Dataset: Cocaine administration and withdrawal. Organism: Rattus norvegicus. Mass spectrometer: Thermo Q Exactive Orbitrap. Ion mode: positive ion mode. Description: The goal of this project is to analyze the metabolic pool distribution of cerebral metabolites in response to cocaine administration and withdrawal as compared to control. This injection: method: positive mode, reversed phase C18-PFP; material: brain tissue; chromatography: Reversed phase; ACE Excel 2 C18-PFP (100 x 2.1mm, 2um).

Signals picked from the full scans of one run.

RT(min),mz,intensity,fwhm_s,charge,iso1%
6.10,666.2,9.4e4,15,-,-
6.10,369.3,8.3e4,12,-,-
6.10,658.2,6.7e4,5,-,-
6.10,668.1,6.7e4,12,-,-
6.10,607.6,6.1e4,10,-,-
6.10,794.4,5.3e4,13,-,-
6.10,714.2,5.0e4,11,-,-
6.10,602.4,4.3e4,14,-,-
6.10,393.2,3.8e4,5,-,-
6.10,654.2,3.6e4,7,1,53
6.10,769.4,3.3e4,5,-,-
6.10,494.5,3.2e4,6,-,-
6.10,845.5,3.1e4,15,-,-
6.10,230.1,3.0e4,14,-,-
6.10,876.5,2.8e4,4,-,-
6.10,401.3,2.8e4,8,-,-
6.10,688.2,2.8e4,6,-,-
6.10,690.1,1.2e5,16,-,-
6.10,639.4,6.4e4,3,-,-
6.10,605.4,3.5e4,14,-,-
6.11,920.4,4.4e4,15,-,-
6.11,354.5,2.8e4,10,-,-
6.12,338.4,9.0e4,3,1,29
6.12,370.4,4.0e4,15,-,-
6.12,895.5,2.7e4,10,-,-
6.12,700.1,4.8e4,5,1,65
6.13,895.7,3.4e4,9,-,-
6.14,700.5,3.4e4,8,-,-
6.14,684.2,2.7e4,12,-,-
6.15,667.2,5.5e4,6,-,-
6.16,254.8,7.3e4,16,-,-
6.16,663.3,6.5e4,9,-,-
6.16,640.2,5.4e4,12,-,-
6.16,302.2,3.6e4,3,-,-
6.16,297.1,2.9e4,11,-,-
6.16,908.9,2.8e4,5,-,-
6.16,88.2,2.7e4,23,-,-
6.16,670.2,2.7e4,11,-,-
6.16,904.1,2.7e4,10,-,-
6.16,282.1,1.2e5,5,-,-
6.16,423.1,6.8e4,3,-,-
6.16,304.0,3.3e4,16,-,-
6.17,314.2,9.1e4,15,-,-
6.17,300.2,8.1e4,12,-,-
6.17,299.2,3.2e4,3,-,-
6.18,896.5,1.1e5,14,-,-
6.18,313.9,6.2e4,6,-,-
6.18,696.4,2.8e4,12,-,-
6.19,689.4,7.0e4,7,-,-
6.19,242.9,3.2e4,12,-,-
6.19,591.4,2.8e4,6,-,-
6.20,897.5,8.4e4,11,-,-
6.20,606.4,5.7e4,6,-,-
6.20,846.6,2.9e4,5,-,-
6.20,715.3,2.7e4,6,-,-
6.21,609.4,7.4e4,15,-,-
6.21,268.0,5.3e4,5,-,-
6.21,669.1,5.0e4,10,-,-
6.21,300.9,4.3e4,11,-,-
6.21,313.1,4.1e4,4,-,-
6.22,141.2,9.0e4,9,-,-
6.22,234.0,5.5e4,21,-,-
6.22,287.4,5.1e4,7,-,-
6.22,218.1,3.9e4,32,-,-
6.22,302.8,2.7e4,7,-,-
6.22,314.7,4.7e4,4,-,-
6.23,254.2,5.2e4,7,-,-
6.23,237.1,3.5e4,20,-,-
6.24,423.1,6.1e4,3,1,44
6.24,266.0,3.3e4,8,-,-
6.24,267.0,2.8e4,9,-,-
6.24,278.9,4.3e4,13,-,-
6.24,326.7,3.5e4,3,-,-
6.24,253.0,3.2e4,20,-,-
6.25,212.0,6.4e4,5,-,-
6.25,105.1,5.3e4,3,-,-
6.25,329.7,3.9e4,12,-,-
6.25,538.4,2.8e4,9,-,-
6.25,318.5,2.8e4,3,-,-
6.26,167.1,1.0e5,68,-,-
6.26,174.1,6.8e4,4,-,-
6.26,202.0,5.2e4,24,-,-
6.26,216.2,3.7e4,14,-,-
6.26,286.9,3.4e4,6,-,-
6.26,412.8,2.8e4,3,-,-
6.27,172.2,1.2e5,3,-,-
6.27,221.1,3.4e4,10,-,-
6.27,286.0,3.3e4,7,-,-
6.27,304.9,2.9e4,4,-,-
6.27,132.2,9.9e4,9,-,-
6.27,305.9,3.3e4,5,-,-
6.27,281.0,3.1e4,12,-,-
6.28,223.1,6.1e4,28,-,-
6.28,295.8,4.7e4,10,-,-
6.28,220.1,4.5e4,10,-,-
6.28,252.0,3.5e4,8,-,-
6.28,297.1,3.5e4,5,-,-
6.28,123.2,3.4e4,11,-,-
6.29,279.9,3.5e4,11,-,-
6.29,296.8,3.3e4,8,-,-
6.29,294.9,8.5e4,5,-,-
6.30,95.7,1.1e5,7,-,-
6.30,223.9,4.9e4,18,-,-
6.31,308.9,3.9e4,13,-,-
6.31,128.2,3.4e4,16,-,-
6.31,293.9,3.3e4,14,-,-
6.31,281.7,3.1e4,12,-,-
6.31,293.0,2.8e4,14,-,-
6.32,309.8,2.7e4,22,-,-
6.33,188.0,4.3e4,24,-,-
6.34,259.9,3.0e4,23,-,-
6.34,297.8,2.9e4,9,-,-
6.34,193.2,5.8e4,22,-,-
6.37,98.0,4.6e4,12,-,-
6.39,95.3,4.6e4,3,-,-
6.43,210.8,8.5e4,22,-,-
6.43,95.7,8.4e4,2,-,-
6.50,96.1,8.9e4,8,-,-
6.54,95.4,2.8e4,9,-,-
6.56,179.1,4.4e4,43,-,-
